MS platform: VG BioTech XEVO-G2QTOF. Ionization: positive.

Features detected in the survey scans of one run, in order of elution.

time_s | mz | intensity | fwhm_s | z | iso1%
700 | 766.514 | 2.1e2 | 6 | - | -
700 | 854.545 | 1.5e2 | 7 | - | -
701 | 130.158 | 4.0e2 | 20 | - | -
701 | 429.241 | 2.2e2 | 4 | - | -
701 | 381.170 | 2.1e2 | 12 | - | -
701 | 589.418 | 2.1e2 | 6 | - | -
701 | 429.247 | 2.0e2 | 6 | - | -
701 | 415.192 | 1.9e2 | 7 | - | -
701 | 420.330 | 1.3e2 | 3 | - | -
703 | 525.222 | 3.9e2 | 8 | - | -
703 | 425.160 | 2.9e2 | 9 | - | -
703 | 231.103 | 2.0e2 | 6 | - | -
703 | 420.318 | 1.7e2 | 7 | - | -
703 | 457.335 | 1.7e2 | 4 | - | -
703 | 184.981 | 1.2e2 | 6 | - | -
703 | 323.130 | 1.2e2 | 6 | - | -
704 | 351.192 | 4.8e2 | 12 | - | -
704 | 171.148 | 4.5e2 | 11 | - | -
704 | 335.205 | 3.0e2 | 6 | - | -
704 | 170.097 | 2.1e2 | 9 | - | -
704 | 143.126 | 2.4e2 | 10 | - | -
704 | 354.411 | 2.4e2 | 14 | - | -
704 | 187.125 | 2.4e2 | 7 | - | -
704 | 222.853 | 1.5e2 | 5 | - | -
704 | 225.169 | 1.5e2 | 7 | - | -
705 | 367.183 | 3.8e2 | 8 | - | -
705 | 399.193 | 2.8e2 | 7 | - | -
705 | 363.164 | 1.7e2 | 4 | - | -
705 | 111.022 | 2.7e2 | 7 | - | -
706 | 102.090 | 1.7e2 | 16 | - | -
706 | 200.130 | 1.6e2 | 4 | - | -
706 | 115.085 | 1.3e2 | 6 | - | -
706 | 381.165 | 2.3e2 | 17 | - | -
706 | 146.983 | 2.1e2 | 8 | - | -
706 | 236.140 | 2.0e2 | 1 | - | -
706 | 677.468 | 1.9e2 | 5 | - | -
706 | 337.213 | 1.7e2 | 10 | - | -
707 | 289.143 | 4.0e2 | 11 | - | -
707 | 365.172 | 3.9e2 | 3 | - | -
707 | 525.231 | 2.4e2 | 3 | - | -
707 | 379.147 | 2.1e2 | 5 | - | -
707 | 171.144 | 1.8e2 | 8 | - | -
707 | 125.082 | 1.2e2 | 4 | - | -
707 | 349.177 | 4.6e2 | 8 | - | -
707 | 728.172 | 2.0e2 | 3 | - | -
707 | 122.924 | 1.8e2 | 13 | - | -
707 | 102.073 | 1.8e2 | 12 | - | -
707 | 458.273 | 1.2e2 | 2 | - | -
707 | 338.347 | 1.7e2 | 4 | - | -
707 | 149.025 | 1.5e2 | 6 | - | -
708 | 189.962 | 1.6e2 | 8 | - | -
708 | 419.321 | 1.5e2 | 8 | - | -
708 | 638.425 | 1.2e2 | 8 | - | -
708 | 345.042 | 1.2e2 | 6 | - | -
708 | 353.208 | 3.9e2 | 7 | - | -
708 | 207.155 | 1.6e2 | 4 | - | -
709 | 170.095 | 2.1e2 | 19 | - | -
709 | 236.968 | 1.9e2 | 8 | - | -
709 | 279.097 | 1.7e2 | 7 | - | -
709 | 379.152 | 1.6e2 | 7 | - | -
710 | 422.296 | 1.3e2 | 13 | - | -
710 | 351.200 | 2.4e2 | 8 | - | -
710 | 187.125 | 2.2e2 | 12 | - | -
710 | 413.173 | 2.2e2 | 5 | - | -
712 | 231.105 | 1.7e2 | 5 | - | -
712 | 638.418 | 1.6e2 | 4 | - | -
712 | 191.964 | 1.5e2 | 6 | - | -
712 | 112.017 | 1.2e2 | 5 | - | -
712 | 142.098 | 1.6e2 | 5 | - | -
712 | 277.101 | 1.4e2 | 5 | - | -
712 | 637.391 | 1.2e2 | 7 | - | -
713 | 236.146 | 1.8e2 | 7 | - | -
713 | 349.189 | 1.6e2 | 6 | - | -
713 | 589.406 | 1.4e2 | 8 | - | -
713 | 235.180 | 1.4e2 | 10 | - | -
714 | 130.161 | 2.3e2 | 3 | - | -
714 | 266.155 | 2.0e2 | 5 | - | -
714 | 281.294 | 1.3e2 | 3 | - | -
714 | 570.341 | 1.2e2 | 9 | - | -
715 | 200.131 | 2.3e2 | 12 | - | -
715 | 548.346 | 1.8e2 | 7 | - | -
716 | 100.076 | 2.6e2 | 3 | - | -
716 | 233.078 | 2.2e2 | 4 | - | -
716 | 383.183 | 1.3e2 | 8 | - | -
716 | 425.167 | 1.2e2 | 7 | - | -
716 | 339.337 | 4.9e2 | 2 | - | -
716 | 565.148 | 1.8e2 | 5 | - | -
716 | 882.617 | 1.5e2 | 3 | 1 | 74
717 | 425.154 | 2.5e2 | 4 | - | -
717 | 428.998 | 2.3e2 | 10 | - | -
717 | 882.595 | 2.3e2 | 9 | - | -
717 | 482.283 | 1.8e2 | 7 | - | -
717 | 347.178 | 1.7e2 | 3 | - | -
717 | 504.306 | 3.5e2 | 6 | - | -
717 | 526.319 | 2.8e2 | 8 | 1 | 37
717 | 926.642 | 2.4e2 | 7 | - | -
717 | 881.571 | 2.2e2 | 8 | - | -
717 | 337.214 | 1.9e2 | 6 | - | -
717 | 191.959 | 1.6e2 | 4 | - | -
717 | 883.579 | 1.3e2 | 2 | - | -
718 | 349.172 | 4.0e2 | 6 | - | -
718 | 837.582 | 3.4e2 | 8 | - | -
718 | 816.641 | 1.2e2 | 5 | - | -
718 | 202.177 | 2.9e2 | 4 | - | -
718 | 234.963 | 2.8e2 | 13 | - | -
718 | 142.097 | 1.6e2 | 8 | - | -
718 | 336.203 | 1.3e2 | 5 | - | -
718 | 750.506 | 1.3e2 | 5 | - | -
720 | 124.085 | 4.2e2 | 6 | - | -
720 | 925.620 | 3.2e2 | 7 | - | -
720 | 793.562 | 2.9e2 | 4 | - | -
720 | 240.156 | 2.5e2 | 4 | - | -
720 | 969.644 | 2.2e2 | 10 | - | -
720 | 399.178 | 1.8e2 | 6 | - | -
720 | 369.202 | 1.5e2 | 4 | - | -
720 | 164.933 | 1.2e2 | 4 | - | -
720 | 171.149 | 3.4e2 | 9 | - | -
720 | 705.509 | 2.4e2 | 3 | - | -
720 | 349.187 | 2.3e2 | 6 | - | -
720 | 838.556 | 2.2e2 | 5 | - | -
720 | 706.491 | 2.1e2 | 6 | - | -
720 | 926.611 | 1.5e2 | 8 | - | -
720 | 728.179 | 1.3e2 | 4 | - | -
720 | 618.440 | 1.2e2 | 3 | - | -
720 | 121.065 | 1.2e2 | 12 | - | -
721 | 794.557 | 2.4e2 | 7 | - | -
721 | 233.081 | 2.2e2 | 13 | - | -
721 | 124.092 | 2.2e2 | 3 | - | -
721 | 640.534 | 1.8e2 | 6 | - | -
721 | 415.191 | 1.7e2 | 6 | - | -
722 | 367.188 | 4.3e2 | 10 | - | -
722 | 661.464 | 4.1e2 | 5 | - | -
722 | 705.479 | 4.1e2 | 6 | - | -
722 | 573.410 | 2.8e2 | 5 | - | -
722 | 838.585 | 2.1e2 | 5 | - | -
722 | 925.646 | 1.4e2 | 4 | - | -
722 | 662.459 | 1.3e2 | 5 | - | -
722 | 793.537 | 4.6e2 | 8 | - | -
722 | 617.440 | 3.8e2 | 5 | - | -
722 | 200.129 | 2.0e2 | 4 | - | -
722 | 618.451 | 1.6e2 | 5 | - | -
722 | 347.180 | 1.2e2 | 4 | - | -
723 | 240.160 | 3.4e2 | 3 | - | -
723 | 234.967 | 3.0e2 | 3 | - | -
723 | 526.314 | 2.1e2 | 2 | - | -
723 | 881.583 | 1.9e2 | 4 | - | -
723 | 596.517 | 1.6e2 | 7 | - | -
723 | 112.018 | 1.3e2 | 10 | - | -
723 | 275.123 | 1.2e2 | 3 | - | -
723 | 335.193 | 3.7e2 | 14 | - | -
723 | 441.334 | 2.9e2 | 7 | - | -
723 | 187.127 | 2.4e2 | 8 | - | -
723 | 684.573 | 1.8e2 | 7 | - | -
723 | 425.158 | 1.7e2 | 8 | - | -
723 | 728.583 | 1.7e2 | 6 | - | -
723 | 103.955 | 1.3e2 | 3 | - | -
724 | 661.471 | 4.9e2 | 3 | - | -
724 | 365.175 | 3.2e2 | 3 | - | -
724 | 750.540 | 1.4e2 | 3 | - | -
724 | 236.961 | 3.9e2 | 11 | - | -
724 | 529.386 | 3.3e2 | 5 | - | -
724 | 171.145 | 3.0e2 | 3 | - | -
724 | 429.245 | 1.7e2 | 9 | - | -
724 | 363.159 | 1.5e2 | 5 | - | -
724 | 409.163 | 1.4e2 | 6 | - | -
724 | 429.007 | 1.3e2 | 3 | - | -
724 | 353.214 | 1.8e2 | 8 | - | -
724 | 391.045 | 1.6e2 | 3 | - | -
724 | 103.130 | 1.4e2 | 11 | - | -
725 | 146.980 | 4.1e2 | 21 | - | -
725 | 202.180 | 2.7e2 | 23 | - | -
725 | 365.184 | 1.2e2 | 5 | - | -
725 | 379.156 | 1.2e2 | 7 | - | -
726 | 254.154 | 2.7e2 | 13 | - | -
726 | 100.075 | 1.9e2 | 2 | - | -
726 | 142.100 | 1.6e2 | 15 | - | -
726 | 139.913 | 1.5e2 | 11 | - | -
726 | 200.165 | 1.4e2 | 6 | - | -
726 | 367.181 | 3.0e2 | 4 | - | -
726 | 365.165 | 2.8e2 | 5 | - | -
726 | 241.163 | 1.7e2 | 5 | - | -
726 | 102.076 | 1.6e2 | 8 | - | -
726 | 485.370 | 1.5e2 | 5 | - | -
726 | 191.964 | 1.4e2 | 10 | - | -
728 | 472.436 | 1.9e2 | 5 | - | -
728 | 182.189 | 1.7e2 | 6 | - | -
728 | 441.260 | 1.6e2 | 9 | - | -
728 | 339.345 | 1.5e2 | 5 | - | -
728 | 207.155 | 1.5e2 | 6 | - | -
728 | 112.086 | 1.2e2 | 10 | - | -
729 | 466.351 | 2.8e2 | 3 | - | -
729 | 111.020 | 2.2e2 | 6 | - | -
729 | 59.060 | 1.3e2 | 8 | - | -
729 | 467.331 | 2.7e2 | 7 | - | -
729 | 354.417 | 2.3e2 | 2 | - | -
729 | 231.096 | 2.1e2 | 8 | - | -
729 | 336.203 | 1.2e2 | 7 | - | -
730 | 354.412 | 3.5e2 | 4 | - | -
730 | 363.151 | 2.3e2 | 4 | - | -
730 | 427.380 | 3.4e2 | 3 | - | -
730 | 399.194 | 1.5e2 | 6 | - | -
730 | 187.122 | 1.5e2 | 9 | - | -
730 | 275.129 | 1.4e2 | 5 | - | -
731 | 351.195 | 3.3e2 | 11 | - | -
731 | 132.138 | 1.5e2 | 9 | - | -
731 | 124.083 | 2.9e2 | 7 | - | -
731 | 100.076 | 1.8e2 | 5 | - | -
731 | 225.165 | 1.2e2 | 3 | - | -
732 | 363.158 | 1.9e2 | 2 | - | -
732 | 86.080 | 1.3e2 | 20 | - | -
733 | 207.160 | 2.0e2 | 4 | - | -
733 | 170.096 | 1.9e2 | 8 | - | -
733 | 236.143 | 1.7e2 | 6 | - | -
733 | 171.151 | 3.0e2 | 10 | - | -
733 | 129.066 | 2.6e2 | 6 | - | -
733 | 415.191 | 1.8e2 | 5 | - | -
734 | 349.173 | 3.3e2 | 6 | - | -
734 | 236.960 | 3.4e2 | 5 | - | -
734 | 353.209 | 2.7e2 | 7 | - | -
734 | 347.189 | 1.8e2 | 5 | - | -
734 | 425.151 | 1.6e2 | 5 | - | -
735 | 335.193 | 2.9e2 | 6 | - | -
735 | 338.344 | 1.7e2 | 7 | - | -
735 | 200.133 | 1.7e2 | 5 | - | -
735 | 354.410 | 2.6e2 | 4 | - | -
735 | 429.242 | 1.7e2 | 6 | - | -
735 | 337.214 | 1.2e2 | 4 | - | -
735 | 255.154 | 1.2e2 | 6 | - | -
737 | 234.965 | 4.2e2 | 8 | - | -
737 | 143.125 | 1.9e2 | 6 | - | -
737 | 235.133 | 1.3e2 | 4 | - | -
738 | 425.157 | 2.2e2 | 4 | - | -
738 | 235.181 | 1.9e2 | 6 | - | -
738 | 170.099 | 1.6e2 | 12 | - | -
738 | 336.200 | 1.2e2 | 8 | - | -
739 | 111.021 | 2.3e2 | 4 | - | -
739 | 233.076 | 2.2e2 | 20 | - | -
739 | 122.924 | 1.6e2 | 13 | - | -
739 | 525.226 | 2.5e2 | 2 | - | -
739 | 129.063 | 1.3e2 | 4 | - | -
739 | 399.177 | 1.6e2 | 5 | - | -
740 | 143.120 | 1.5e2 | 3 | - | -
740 | 415.175 | 1.1e2 | 6 | - | -
740 | 245.113 | 4.8e2 | 4 | - | -
740 | 399.187 | 2.3e2 | 4 | - | -
740 | 353.204 | 2.1e2 | 8 | - | -
740 | 191.958 | 1.8e2 | 8 | - | -
740 | 112.087 | 1.8e2 | 9 | - | -
740 | 363.152 | 1.5e2 | 3 | - | -
740 | 149.021 | 1.4e2 | 7 | - | -
740 | 337.206 | 1.3e2 | 4 | - | -
741 | 365.161 | 1.5e2 | 3 | - | -
741 | 251.183 | 1.5e2 | 3 | - | -
741 | 413.174 | 1.6e2 | 4 | - | -
741 | 199.179 | 1.2e2 | 4 | - | -
742 | 171.149 | 4.8e2 | 24 | - | -
742 | 428.998 | 3.0e2 | 15 | - | -
742 | 231.105 | 1.2e2 | 4 | - | -
742 | 565.151 | 2.3e2 | 3 | 1 | 27
742 | 184.984 | 2.1e2 | 10 | - | -
742 | 363.157 | 2.1e2 | 6 | - | -
742 | 170.092 | 1.4e2 | 4 | - | -
742 | 284.333 | 1.2e2 | 5 | - | -
743 | 351.194 | 3.8e2 | 19 | - | -
743 | 337.146 | 1.3e2 | 6 | - | -
743 | 102.075 | 1.3e2 | 6 | - | -
743 | 425.150 | 1.5e2 | 6 | - | -
743 | 225.168 | 1.3e2 | 6 | - | -
745 | 182.188 | 1.2e2 | 5 | - | -
746 | 191.960 | 2.0e2 | 16 | - | -
746 | 129.064 | 1.6e2 | 9 | - | -
746 | 86.078 | 1.6e2 | 7 | - | -
746 | 100.079 | 1.5e2 | 6 | - | -
746 | 88.074 | 1.3e2 | 5 | - | -
746 | 236.960 | 3.6e2 | 9 | - | -
747 | 536.165 | 3.7e2 | 12 | 1 | 48
747 | 381.172 | 3.4e2 | 4 | - | -
747 | 366.366 | 1.9e2 | 4 | - | -
747 | 184.133 | 1.4e2 | 2 | - | -
747 | 275.993 | 1.2e2 | 3 | - | -
747 | 349.185 | 3.0e2 | 8 | - | -
747 | 363.161 | 3.0e2 | 5 | - | -
747 | 465.338 | 1.8e2 | 7 | - | -
747 | 336.200 | 1.7e2 | 2 | - | -
748 | 202.183 | 3.3e2 | 14 | - | -
748 | 569.352 | 2.8e2 | 4 | - | -
748 | 153.137 | 3.6e2 | 4 | - | -
748 | 569.369 | 2.5e2 | 6 | - | -
748 | 425.161 | 2.0e2 | 4 | - | -
749 | 189.960 | 1.8e2 | 5 | - | -
749 | 381.157 | 1.8e2 | 2 | - | -
749 | 347.179 | 1.4e2 | 3 | - | -
750 | 399.197 | 2.7e2 | 7 | - | -
750 | 353.210 | 2.5e2 | 7 | - | -
750 | 100.075 | 2.8e2 | 2 | - | -
750 | 365.166 | 2.3e2 | 3 | - | -
750 | 425.143 | 1.7e2 | 4 | - | -
750 | 413.181 | 1.3e2 | 8 | - | -
750 | 70.066 | 1.2e2 | 4 | - | -
751 | 367.194 | 3.2e2 | 2 | - | -
751 | 565.147 | 1.9e2 | 3 | - | -
751 | 381.174 | 1.9e2 | 4 | - | -
751 | 279.097 | 1.8e2 | 6 | - | -
751 | 104.100 | 1.2e2 | 8 | - | -
752 | 565.155 | 1.8e2 | 4 | - | -
752 | 231.101 | 2.4e2 | 7 | - | -
752 | 187.124 | 1.5e2 | 11 | - | -
752 | 277.989 | 1.3e2 | 5 | - | -
754 | 189.960 | 1.9e2 | 4 | - | -
754 | 170.096 | 1.3e2 | 8 | - | -
754 | 130.158 | 4.3e2 | 7 | - | -
754 | 236.963 | 4.1e2 | 11 | - | -
754 | 234.965 | 3.9e2 | 9 | - | -
754 | 142.098 | 1.6e2 | 8 | - | -
754 | 427.157 | 1.2e2 | 5 | - | -
755 | 254.153 | 4.3e2 | 4 | - | -
755 | 202.180 | 4.1e2 | 8 | - | -
755 | 235.180 | 2.5e2 | 7 | - | -
755 | 182.189 | 1.5e2 | 5 | - | -
755 | 429.230 | 1.5e2 | 7 | - | -
755 | 132.138 | 1.4e2 | 4 | - | -
755 | 409.161 | 1.3e2 | 10 | - | -
755 | 363.156 | 3.4e2 | 2 | - | -
755 | 367.186 | 2.9e2 | 6 | - | -
755 | 337.218 | 1.5e2 | 2 | - | -
755 | 191.961 | 1.4e2 | 7 | - | -
755 | 429.008 | 1.2e2 | 3 | - | -
755 | 413.169 | 1.2e2 | 4 | - | -
756 | 335.196 | 4.3e2 | 12 | - | -
756 | 191.957 | 1.6e2 | 3 | - | -
756 | 240.158 | 4.2e2 | 9 | - | -
756 | 365.164 | 3.3e2 | 3 | - | -
756 | 428.994 | 2.9e2 | 1 | - | -
757 | 112.086 | 3.1e2 | 8 | - | -
757 | 415.189 | 1.6e2 | 8 | - | -
757 | 557.106 | 1.3e2 | 5 | - | -
757 | 170.093 | 2.7e2 | 4 | - | -
757 | 100.074 | 2.5e2 | 2 | - | -
757 | 122.924 | 2.1e2 | 9 | - | -
758 | 351.190 | 4.1e2 | 7 | - | -
758 | 254.154 | 4.1e2 | 12 | - | -
758 | 236.143 | 2.7e2 | 9 | - | -
758 | 425.161 | 1.8e2 | 4 | - | -
758 | 184.984 | 1.5e2 | 5 | - | -
758 | 200.128 | 1.4e2 | 3 | - | -
758 | 336.206 | 1.4e2 | 1 | - | -
758 | 367.179 | 2.7e2 | 7 | - | -
758 | 200.164 | 1.6e2 | 4 | - | -
759 | 184.133 | 1.5e2 | 4 | - | -
759 | 337.210 | 1.2e2 | 5 | - | -
759 | 148.935 | 1.2e2 | 4 | - | -
759 | 275.123 | 1.6e2 | 6 | - | -
759 | 565.152 | 1.5e2 | 2 | - | -
760 | 289.145 | 2.7e2 | 4 | - | -
760 | 279.093 | 2.0e2 | 4 | - | -
760 | 399.189 | 2.0e2 | 6 | - | -
760 | 236.959 | 4.2e2 | 6 | - | -
760 | 349.179 | 3.4e2 | 4 | - | -
760 | 146.976 | 3.0e2 | 3 | - | -
760 | 143.126 | 2.0e2 | 5 | - | -
760 | 88.076 | 1.8e2 | 6 | - | -
760 | 142.094 | 1.2e2 | 5 | - | -
761 | 102.073 | 1.7e2 | 4 | - | -
761 | 139.914 | 1.7e2 | 4 | - | -
761 | 368.191 | 1.5e2 | 5 | - | -
761 | 525.230 | 1.5e2 | 5 | 1 | 37
763 | 234.968 | 2.4e2 | 4 | - | -
763 | 136.024 | 1.6e2 | 3 | - | -
763 | 234.963 | 4.9e2 | 8 | - | -
763 | 415.180 | 1.7e2 | 6 | - | -
763 | 351.194 | 4.6e2 | 5 | - | -
763 | 353.206 | 2.1e2 | 5 | - | -
763 | 234.953 | 1.8e2 | 5 | - | -
763 | 111.092 | 1.8e2 | 5 | - | -
764 | 428.993 | 2.9e2 | 2 | - | -
764 | 367.192 | 2.7e2 | 4 | - | -
764 | 349.166 | 1.8e2 | 3 | - | -
764 | 100.077 | 1.7e2 | 5 | - | -
764 | 231.096 | 1.6e2 | 5 | - | -
764 | 379.144 | 1.5e2 | 10 | - | -
764 | 365.174 | 3.0e2 | 4 | - | -
764 | 275.984 | 1.5e2 | 8 | - | -
764 | 114.090 | 1.2e2 | 6 | - | -
765 | 236.963 | 4.9e2 | 7 | - | -
765 | 170.093 | 1.6e2 | 2 | - | -
765 | 431.007 | 1.5e2 | 3 | - | -
765 | 254.157 | 2.6e2 | 3 | - | -
765 | 191.959 | 1.6e2 | 1 | - | -
766 | 450.114 | 1.9e2 | 4 | - | -
767 | 114.016 | 4.8e2 | 5 | - | -
767 | 94.546 | 4.7e2 | 5 | - | -
767 | 148.056 | 3.7e2 | 5 | - | -
767 | 137.964 | 2.6e2 | 5 | - | -
767 | 99.969 | 2.4e2 | 4 | - | -
767 | 125.968 | 2.3e2 | 7 | - | -
768 | 102.034 | 4.8e2 | 4 | - | -
768 | 91.004 | 4.3e2 | 5 | - | -
768 | 158.988 | 3.8e2 | 6 | - | -
768 | 117.959 | 3.5e2 | 4 | - | -
768 | 99.512 | 3.4e2 | 6 | - | -
